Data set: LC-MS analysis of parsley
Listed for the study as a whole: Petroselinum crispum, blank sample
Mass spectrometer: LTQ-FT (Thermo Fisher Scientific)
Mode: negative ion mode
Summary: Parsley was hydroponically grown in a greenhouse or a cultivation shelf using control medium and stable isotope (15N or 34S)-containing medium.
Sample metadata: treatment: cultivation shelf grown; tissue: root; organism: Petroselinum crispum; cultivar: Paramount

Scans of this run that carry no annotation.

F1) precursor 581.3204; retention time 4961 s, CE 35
504.3291 [999]
537.6196 [214]
304.1435 [79]
351.2615 [77]
563.4945 [62]
463.3702 [61]
379.3172 [58]
553.2355 [57]
280.0771 [55]
509.4210 [50]
433.2666 [47]
561.3857 [45]
206.9664 [36]
562.2808 [32]
545.5201 [31]
473.2954 [29]
355.2547 [29]
259.1105 [28]
369.3115 [28]
494.7536 [24]
501.3601 [22]
434.4484 [20]
286.9725 [18]
479.3267 [17]
401.9990 [17]
550.9363 [15]
519.4568 [13]
521.6648 [11]

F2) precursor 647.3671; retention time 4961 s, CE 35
505.4764 [999]
564.2906 [590]
504.3461 [467]
280.2784 [81]
602.2620 [46]
629.7747 [34]
620.3481 [28]
534.1139 [21]
590.0943 [20]
588.0037 [19]
452.6923 [16]
519.0016 [16]
237.1780 [16]
535.3635 [14]
242.2433 [14]
456.0294 [12]
464.1180 [11]

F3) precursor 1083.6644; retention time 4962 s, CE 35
1017.0367 [999]
895.3722 [657]
505.3734 [644]
759.3272 [637]
478.1202 [557]
811.9536 [446]
937.2695 [406]
983.5820 [388]
1068.0549 [359]
1053.4812 [315]
656.2928 [260]
719.3195 [246]
1028.0503 [246]
564.2712 [134]

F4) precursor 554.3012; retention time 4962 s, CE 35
504.3433 [999]
509.5405 [160]
336.9926 [65]
537.3871 [31]
321.0224 [27]
406.9672 [14]

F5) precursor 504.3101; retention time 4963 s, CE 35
279.2782 [999]
280.3043 [424]
242.1309 [27]
487.2726 [11]

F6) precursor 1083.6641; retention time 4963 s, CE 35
978.6241 [999]
824.7024 [541]
701.5649 [503]
877.4503 [281]
878.1681 [208]
1023.2917 [208]
889.3531 [197]
921.8884 [181]
812.5665 [129]
953.2332 [114]
809.3833 [95]
407.3897 [93]
532.4655 [78]
551.3080 [66]
505.5829 [58]
675.3478 [38]

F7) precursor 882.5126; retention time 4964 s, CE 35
836.2925 [999]
864.5210 [778]
865.7576 [265]
852.5400 [246]
781.6478 [237]
655.5237 [217]
571.6395 [188]
708.7125 [168]
850.4557 [164]
286.2618 [155]
853.6953 [154]
587.5655 [139]
845.8586 [135]
822.5455 [115]
806.3658 [100]
631.7125 [92]
754.2289 [90]
639.2543 [77]

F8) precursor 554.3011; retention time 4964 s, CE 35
504.4338 [999]
537.3953 [187]
536.5397 [141]
496.0580 [70]
296.2108 [61]
510.0510 [53]
388.7966 [45]
507.5929 [41]
509.0097 [41]
436.4650 [40]
454.3467 [38]
325.0368 [32]

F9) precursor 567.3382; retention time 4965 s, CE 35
507.3641 [999]
505.5181 [169]
506.5095 [160]
523.4638 [34]
504.4259 [18]
521.3746 [18]
276.9419 [13]
549.6041 [11]

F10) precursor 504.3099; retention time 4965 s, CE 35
279.2681 [999]
280.2545 [430]
242.1047 [25]
487.1911 [12]

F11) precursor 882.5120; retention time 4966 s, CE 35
803.4376 [999]
681.2287 [710]
856.9069 [533]
838.4836 [435]
640.2809 [381]
674.4170 [302]
836.3182 [298]
768.6729 [181]
779.4307 [173]
764.5501 [143]
363.1877 [141]
563.3356 [126]
386.1436 [113]
864.6628 [111]
688.6658 [103]
537.5039 [93]
505.8688 [66]
608.3242 [57]
755.0318 [44]

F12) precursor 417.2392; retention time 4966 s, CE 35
372.3318 [999]
371.1949 [209]
327.6837 [98]
265.2609 [52]
390.4477 [41]
345.2407 [41]
413.3877 [39]
289.0583 [34]
399.3983 [32]
400.3440 [28]
259.2350 [25]
381.3053 [23]
360.2125 [20]
299.1830 [17]
174.2248 [16]
403.4412 [15]
217.1659 [11]

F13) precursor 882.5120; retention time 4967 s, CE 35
329.1410 [999]
364.1925 [544]
860.8760 [458]
525.2029 [433]
627.4089 [430]
869.0452 [424]
465.2902 [347]
745.1599 [338]
851.4067 [316]
603.1357 [279]
328.2566 [220]
617.2440 [217]
623.8414 [209]
751.2145 [209]
823.8299 [196]
623.1978 [193]
683.6041 [176]
629.1723 [89]
528.7388 [80]

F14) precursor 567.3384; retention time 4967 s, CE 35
507.3985 [999]
506.4793 [301]
505.3052 [197]
523.2751 [22]
281.3138 [21]
280.3015 [17]
549.2471 [14]
535.4434 [11]

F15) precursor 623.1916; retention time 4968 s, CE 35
485.1927 [999]
579.2975 [560]
503.1985 [369]
489.2557 [232]
486.2989 [158]
459.1623 [135]
605.3359 [92]
591.3442 [91]
504.3331 [60]
471.1908 [60]
490.2892 [54]
411.1721 [46]
608.3682 [40]
467.3063 [31]
578.2889 [29]
580.4156 [21]
606.4827 [18]
592.2491 [17]
564.3262 [14]
433.4934 [13]
381.3917 [13]
535.3515 [13]
412.2826 [12]
470.4930 [12]
472.4092 [11]
590.2869 [11]

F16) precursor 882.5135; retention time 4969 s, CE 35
624.4689 [999]
465.4240 [879]
627.5373 [399]
837.0703 [327]
862.9541 [316]
492.1468 [291]
855.2366 [229]
865.4248 [229]
485.1645 [204]
591.5697 [189]
551.7031 [153]
574.9778 [136]
576.2840 [115]
759.3111 [109]
721.3541 [90]
365.2140 [84]
731.3629 [59]

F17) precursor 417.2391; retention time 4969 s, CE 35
372.2587 [999]
371.2281 [373]
355.3928 [258]
402.0927 [142]
154.0502 [118]
390.3209 [88]
328.3454 [67]
318.1232 [65]
400.8546 [57]
326.3665 [56]
291.0287 [46]
360.1058 [30]

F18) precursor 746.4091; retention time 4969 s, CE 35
682.1564 [999]
611.1864 [446]
706.2466 [423]
525.3475 [338]
725.1566 [319]
279.3273 [316]
699.9775 [313]
638.0944 [265]
668.3061 [240]
702.4325 [183]
510.1187 [178]
608.2363 [149]
650.6168 [147]
700.7766 [146]
488.3924 [144]
630.5436 [135]
684.6839 [130]
686.6282 [120]
494.3616 [91]
674.4589 [89]
477.2643 [75]
685.7625 [64]
402.2595 [59]
504.6571 [58]
746.4109 [53]
732.5409 [53]
509.2936 [53]

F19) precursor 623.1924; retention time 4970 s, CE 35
485.1887 [999]
579.3406 [522]
503.2322 [342]
489.2963 [283]
459.1973 [146]
486.3088 [120]
605.2386 [111]
591.3544 [109]
504.2526 [53]
471.2598 [41]
467.2689 [37]
411.1624 [36]
578.1928 [35]
490.2727 [30]
592.2814 [21]
381.2448 [20]
590.4122 [19]
577.3377 [18]
415.1962 [17]
608.5180 [16]
607.8829 [16]
440.9348 [15]
460.3907 [14]
433.3706 [13]
606.3975 [13]
455.3115 [11]

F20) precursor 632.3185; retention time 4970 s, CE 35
572.2700 [999]
279.2925 [996]
586.4338 [642]
560.5109 [410]
536.0694 [382]
588.4323 [345]
505.5324 [285]
335.3570 [256]
504.2680 [253]
459.2651 [237]
618.3578 [189]
614.4783 [182]
512.4713 [131]
309.2299 [116]
502.5122 [108]
290.3510 [89]
564.4036 [74]
545.6053 [71]
613.5452 [66]
291.3011 [58]
359.2143 [55]
370.0203 [39]

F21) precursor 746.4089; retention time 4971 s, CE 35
694.2175 [999]
728.2917 [916]
702.6505 [785]
682.1115 [698]
452.0891 [675]
537.4331 [630]
625.9327 [612]
608.4921 [574]
700.7974 [558]
685.4913 [532]
678.0362 [528]
714.6478 [488]
464.3723 [468]
491.5074 [437]
487.5394 [310]
459.5300 [276]
382.2823 [267]
623.3803 [258]
434.5037 [219]
306.1610 [204]
699.7098 [162]
525.5460 [161]
583.3984 [152]
606.8818 [127]
673.4390 [126]
474.7646 [117]
369.2913 [117]
473.2643 [108]

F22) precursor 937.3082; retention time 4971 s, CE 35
817.2108 [999]
625.2861 [782]
503.3058 [616]
799.2903 [192]
433.1999 [102]
313.1825 [100]
745.1513 [74]
474.9585 [70]
653.2227 [47]
773.2368 [39]
798.3300 [33]
553.2113 [28]
488.3002 [27]
505.3868 [25]
876.7001 [24]
504.7074 [22]
875.3753 [21]
890.8398 [18]
635.5923 [18]
880.0792 [16]
904.7824 [15]
832.9020 [14]
461.4410 [14]
549.2936 [14]
623.3642 [13]
607.1171 [13]
697.2636 [12]
487.4894 [11]

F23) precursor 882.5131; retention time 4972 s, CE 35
773.8810 [999]
329.2939 [806]
273.2807 [521]
629.5458 [450]
572.1939 [437]
741.2408 [425]
722.8464 [392]
705.1900 [380]
689.5517 [287]
718.3867 [248]
354.2563 [182]
546.2483 [178]
255.2220 [173]
808.5574 [151]
692.2970 [144]
810.0377 [144]
579.4536 [138]
645.5954 [130]
714.1077 [130]
840.2249 [102]
627.1282 [90]
698.5391 [82]
686.4559 [73]
768.2055 [52]

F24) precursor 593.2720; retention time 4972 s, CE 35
315.1047 [999]
241.0166 [517]
223.1337 [399]
277.2706 [246]
333.0830 [193]
299.1979 [110]
557.2922 [91]
504.5120 [56]
473.0686 [45]
505.3411 [36]
519.4493 [33]
489.2170 [29]
546.3842 [26]
553.1898 [25]
253.1227 [24]
313.1758 [23]
578.2177 [22]
296.7897 [20]
503.4957 [19]
259.2875 [18]
499.6586 [18]
310.3334 [17]
559.1672 [14]
535.5492 [11]
565.1425 [11]

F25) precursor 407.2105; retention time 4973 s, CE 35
389.3658 [999]
343.2957 [43]
363.4050 [30]
392.2061 [22]
374.2934 [18]
329.2993 [15]
361.1110 [14]
152.9572 [14]
254.0734 [11]

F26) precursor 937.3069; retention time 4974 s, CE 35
817.2297 [999]
625.1822 [679]
503.3099 [556]
799.3926 [141]
313.2673 [101]
505.1176 [71]
745.2219 [59]
773.1177 [56]
475.1610 [51]
433.3397 [31]
553.3669 [26]
488.1927 [25]
868.0784 [24]
581.0443 [24]
652.7061 [21]
473.1886 [21]
639.1924 [16]
461.0542 [14]
629.4271 [14]
417.2070 [13]
609.2189 [12]
722.6938 [11]
697.2457 [10]
679.2327 [10]
623.3530 [10]

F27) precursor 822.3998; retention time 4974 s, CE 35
306.1410 [999]
778.2481 [232]
804.6976 [190]
254.0398 [143]
726.6371 [119]
609.4144 [108]
272.3175 [106]
649.2487 [103]
777.3630 [97]
579.2776 [88]
744.5085 [83]
349.1921 [79]
760.3057 [74]
703.4444 [71]
386.3696 [71]
702.6386 [70]
288.0526 [63]
802.9876 [62]
517.5757 [61]
731.5919 [58]
588.6080 [51]
650.7857 [49]
752.5162 [48]
407.3438 [48]
567.4737 [47]
533.5981 [46]
697.8885 [45]
641.8192 [44]

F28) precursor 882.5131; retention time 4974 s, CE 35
840.6396 [999]
329.3792 [863]
519.1348 [455]
628.5137 [390]
575.4329 [296]
756.5240 [291]
305.8180 [283]
792.4577 [237]
255.2174 [226]
845.6639 [210]
843.3618 [208]
536.2510 [194]
627.3228 [172]
866.5185 [165]
793.3945 [162]
522.6190 [158]
852.4606 [100]
571.4944 [97]
465.3552 [89]
611.5150 [82]
877.2980 [82]
824.5745 [31]

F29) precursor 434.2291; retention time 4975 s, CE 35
152.9586 [999]
390.1881 [419]
402.4159 [389]
401.3582 [317]
387.7664 [304]
415.6692 [217]
361.2967 [196]
314.1099 [157]
197.0910 [145]
350.3475 [138]
377.3277 [127]
208.1095 [125]
246.9092 [96]
374.2326 [81]
256.1531 [80]
400.3064 [75]
371.7022 [75]
419.3683 [65]
391.3461 [62]
370.3762 [56]
153.8421 [52]
240.8772 [46]
288.1463 [33]
193.1137 [32]

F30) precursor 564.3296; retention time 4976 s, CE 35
504.3133 [999]
279.3755 [24]

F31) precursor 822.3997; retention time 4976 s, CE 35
306.1484 [999]
804.5178 [483]
778.4728 [208]
776.6065 [145]
726.3852 [140]
803.6032 [102]
760.6282 [91]
505.0114 [91]
682.4876 [90]
254.1432 [88]
770.5255 [81]
650.4492 [64]
563.2250 [59]
549.5757 [57]
768.3137 [57]
363.3289 [57]
608.5964 [52]
700.8370 [52]
515.6715 [50]
533.7123 [49]
580.8133 [49]
716.4781 [48]
774.9277 [47]
505.7403 [47]
517.5594 [47]
626.0701 [45]
544.6469 [42]
590.4074 [41]

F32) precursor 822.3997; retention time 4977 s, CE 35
306.2278 [999]
805.5333 [505]
777.1620 [397]
254.0268 [269]
745.2278 [259]
650.0743 [230]
779.0448 [225]
503.9872 [211]
620.6494 [207]
307.2647 [192]
272.2088 [173]
331.8741 [145]
425.4121 [128]
550.5481 [126]
641.7631 [118]
379.3240 [117]
607.7756 [115]
662.2974 [111]
453.3691 [102]
420.4088 [101]
575.6658 [100]
279.1990 [100]
778.0403 [100]
699.6277 [91]
682.7117 [83]
513.6111 [82]
711.8350 [69]
804.6001 [66]

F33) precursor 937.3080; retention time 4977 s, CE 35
818.1821 [999]
503.2557 [634]
817.1584 [481]
626.2299 [436]
625.2893 [401]
504.2223 [294]
313.1877 [127]
800.4973 [113]
505.1905 [82]
461.0928 [52]
774.2243 [51]
799.4809 [47]
476.1827 [42]
553.2097 [41]
745.4993 [37]
506.0150 [34]
433.2443 [27]
314.1382 [26]
554.2913 [25]
746.3247 [23]
624.6688 [23]
623.2831 [22]
475.1227 [20]
582.5590 [19]
654.0824 [18]
473.3297 [18]
639.6049 [18]
581.0649 [16]

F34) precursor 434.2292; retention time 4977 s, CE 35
390.1536 [999]
416.4223 [541]
239.1088 [532]
419.4552 [512]
402.1815 [348]
358.4324 [224]
399.3216 [212]
417.2345 [177]
395.2580 [173]
322.3000 [167]
195.1057 [159]
387.9564 [148]
259.0181 [120]
310.1016 [118]
415.1295 [112]
316.3365 [109]
354.1287 [89]
336.0336 [84]
279.8026 [81]
360.9453 [71]
407.1962 [34]

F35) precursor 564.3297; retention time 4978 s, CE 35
504.3488 [999]
279.3685 [18]

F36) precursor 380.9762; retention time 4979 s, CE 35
168.9870 [999]
118.9580 [686]
231.0683 [568]
362.2255 [232]
330.9352 [145]
361.2881 [138]
337.1212 [137]
180.9808 [104]
208.8524 [79]
351.1313 [69]
281.0652 [68]
231.9555 [67]
217.9100 [61]
317.3299 [59]
296.9237 [57]
340.8874 [55]
363.6819 [51]
353.3570 [40]
119.9652 [37]
170.1833 [31]
251.7850 [24]
336.3393 [23]
364.9835 [16]
352.2075 [16]
323.7588 [12]

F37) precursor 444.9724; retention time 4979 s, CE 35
381.0537 [999]

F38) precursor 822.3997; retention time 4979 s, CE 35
306.0790 [999]
805.1572 [454]
272.1586 [390]
307.1889 [297]
777.6586 [276]
778.8720 [219]
660.5480 [209]
787.6298 [200]
805.7873 [199]
804.3174 [173]
744.2014 [168]
590.7374 [142]
641.6752 [135]
549.6402 [127]
253.9771 [125]
790.3113 [116]
761.6835 [109]
658.1336 [97]
488.9807 [92]
504.3154 [92]
760.3463 [91]
669.2620 [90]
516.3453 [86]
650.3812 [85]
288.0499 [80]
739.8214 [76]
521.3341 [75]
727.5307 [74]

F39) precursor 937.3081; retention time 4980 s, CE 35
818.1979 [999]
626.2823 [576]
503.2255 [472]
504.3158 [417]
817.0909 [417]
625.1556 [301]
800.2138 [176]
313.3578 [105]
475.0715 [90]
746.1812 [90]
799.4488 [84]
773.2607 [73]
506.0714 [63]
608.0142 [54]
505.1876 [52]
908.3113 [48]
434.3434 [48]
553.1007 [47]
774.4566 [47]
488.2106 [39]
462.2325 [38]
461.5191 [37]
678.4700 [33]
745.1680 [32]
314.2215 [31]
487.1740 [28]
433.3566 [28]
342.1576 [27]

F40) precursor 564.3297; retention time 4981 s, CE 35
505.3552 [999]
504.3753 [580]
279.2867 [19]
280.3351 [13]
506.3243 [10]

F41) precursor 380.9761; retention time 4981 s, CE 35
118.9278 [999]
231.0263 [680]
169.0406 [651]
181.0273 [201]
363.2126 [169]
359.3610 [113]
232.0884 [89]
362.3369 [75]
312.1701 [72]
334.2138 [58]
348.0794 [54]
335.2667 [54]
349.1082 [49]
273.2696 [45]
170.0208 [44]
331.1721 [39]
295.3102 [39]
300.3649 [38]
244.9803 [34]
220.2042 [32]
122.0470 [27]
336.3208 [24]
270.1808 [22]
246.1327 [18]
342.1273 [15]
301.0471 [14]

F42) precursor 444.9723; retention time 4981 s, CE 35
381.1085 [999]

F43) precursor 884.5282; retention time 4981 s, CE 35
608.3610 [999]
771.1390 [514]
625.5080 [421]
842.5386 [421]
540.3057 [327]
577.5165 [306]
829.7159 [272]
820.2853 [262]
667.7700 [220]

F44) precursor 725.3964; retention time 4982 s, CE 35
679.2573 [999]
695.5656 [116]
678.6094 [87]
397.1819 [80]
240.8869 [71]
703.3704 [51]
707.0645 [43]
413.3696 [31]
516.3978 [30]
561.3206 [29]
671.1219 [27]
553.4987 [26]
348.2482 [22]
620.8703 [20]
688.5132 [19]
665.8621 [18]
562.2892 [17]
560.0460 [17]
439.3482 [14]
676.6195 [13]
704.6400 [13]
345.3479 [12]
571.2412 [12]
365.0903 [12]
367.1049 [12]
394.3387 [11]
662.5575 [11]
491.1007 [11]

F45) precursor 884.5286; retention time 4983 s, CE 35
839.3839 [999]
670.6385 [797]
431.1810 [738]
453.3569 [714]
789.3510 [506]
823.7368 [497]
817.2672 [456]
750.9395 [441]
841.5580 [334]
867.4135 [308]
393.3914 [292]
829.5023 [290]
625.5251 [253]
868.1408 [253]
717.5587 [250]
757.4684 [217]
715.0244 [206]
489.3436 [187]
720.8264 [170]
771.6987 [161]
774.8679 [152]
578.2901 [150]
693.3112 [117]

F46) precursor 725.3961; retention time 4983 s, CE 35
679.2729 [999]
397.0928 [113]
553.3351 [88]
433.3391 [45]
707.8113 [42]
531.2540 [41]
469.2986 [41]
391.2958 [38]
504.5109 [36]
682.5923 [32]
679.9872 [29]
371.0264 [26]
706.9308 [21]
485.5801 [18]
564.7144 [18]
645.4102 [18]
277.1993 [16]
426.4135 [15]
435.3033 [15]
326.3469 [15]
241.2173 [15]
593.5565 [14]
291.2551 [14]
571.6647 [13]
282.2365 [13]
297.2325 [13]
449.3565 [12]
639.3852 [12]

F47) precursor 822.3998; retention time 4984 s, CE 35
806.5701 [999]
780.6516 [556]
746.4180 [393]
653.1202 [303]
645.6260 [236]
745.4605 [233]
531.3447 [213]
336.2231 [210]
306.2803 [209]
787.2830 [198]
658.8234 [195]
779.4980 [193]
601.4867 [192]
520.4393 [184]
649.5912 [162]
677.5252 [157]
639.3137 [154]
786.5901 [147]
663.6854 [144]
354.3958 [143]
705.6304 [143]
495.5590 [137]
761.2875 [135]
517.4900 [129]
641.4702 [108]
463.1015 [105]
610.4329 [94]
567.6399 [94]

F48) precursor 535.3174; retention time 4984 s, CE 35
491.4427 [999]
363.3998 [389]
473.4370 [199]
361.3328 [102]
489.2569 [98]
516.9567 [78]
390.4718 [47]
279.1777 [40]
227.1994 [39]
456.4978 [33]
337.2856 [32]
393.1954 [28]
296.3391 [24]
405.3973 [24]
381.4236 [22]
300.2985 [19]
340.0583 [19]
499.5928 [19]
403.0409 [15]
533.1857 [14]
314.2938 [14]
503.3085 [12]
409.7263 [12]

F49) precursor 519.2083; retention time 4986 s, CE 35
399.2131 [999]
504.2634 [85]
501.5738 [76]
367.2139 [64]
489.3251 [42]
385.2659 [18]
500.3598 [13]
483.4086 [13]
355.2225 [11]
475.2267 [11]
457.2453 [10]

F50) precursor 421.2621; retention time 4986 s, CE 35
374.8937 [999]
357.4001 [934]
403.3775 [668]
339.3157 [529]
341.3354 [365]
123.9195 [190]
401.2827 [183]
377.1988 [157]
359.4094 [149]
321.3723 [139]
194.1909 [121]
269.2976 [99]
313.1806 [98]
156.9532 [94]
238.9334 [85]
282.9865 [79]
388.8987 [69]
229.0755 [66]
319.0173 [66]
247.9045 [62]
387.2184 [59]
379.4160 [57]
405.2677 [52]
243.2588 [51]
251.2902 [42]
207.1909 [41]
371.3707 [40]
334.3560 [31]

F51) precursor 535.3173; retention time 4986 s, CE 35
491.4621 [999]
363.3546 [451]
473.4115 [176]
390.3403 [109]
489.3395 [81]
499.4545 [76]
300.1727 [51]
238.0714 [48]
518.4446 [39]
290.2307 [37]
389.3909 [35]
457.2443 [32]
236.9351 [30]
361.4223 [28]
430.2751 [27]
401.1893 [23]
255.0205 [21]
171.0128 [20]
272.3210 [19]
384.3134 [14]
388.4001 [14]
369.4075 [14]
211.1289 [13]
516.2885 [13]
449.2996 [12]
337.2273 [11]
407.2661 [11]
279.2394 [11]
